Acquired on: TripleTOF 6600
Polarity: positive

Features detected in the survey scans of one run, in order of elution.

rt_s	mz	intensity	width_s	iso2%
330	450.216	2.7e3	4	-
330	441.733	2.1e3	4	-
330	449.717	1.9e3	4	-
330	508.273	1.8e3	4	-
330	494.304	1.7e3	5	-
330	300.815	1.6e3	4	-
330	331.200	1.5e3	5	-
330	219.868	1.5e3	4	-
330	457.702	1.4e3	4	-
330	300.480	1.3e3	4	-
330	565.339	1.2e3	4	-
331	488.869	9.1e3	4	-
331	721.823	9.0e3	4	-
331	494.195	6.4e3	4	-
331	288.160	4.2e3	4	-
331	525.268	4.1e3	3	-
331	366.904	3.7e3	3	-
331	625.977	3.6e3	4	-
331	157.132	2.9e3	4	-
331	367.156	2.8e3	4	-
331	484.209	2.8e3	4	-
331	732.800	2.4e3	3	-
331	493.856	2.2e3	4	-
331	724.813	2.2e3	3	-
331	498.600	2.0e3	4	-
331	593.288	1.8e3	3	-
331	302.205	1.6e3	3	-
331	483.545	1.6e3	3	-
331	740.789	1.5e3	3	-
331	353.215	1.1e3	4	-
331	623.293	1.1e3	3	-
331	370.900	1.0e3	3	-
331	465.190	1.0e3	3	-
331	430.534	6.0e3	4	-
331	481.551	2.5e3	4	-
331	378.236	1.6e3	4	-
331	431.866	1.1e3	4	-
332	279.167	3.9e3	3	-
332	452.270	3.5e3	3	-
334	436.725	3.9e3	3	-
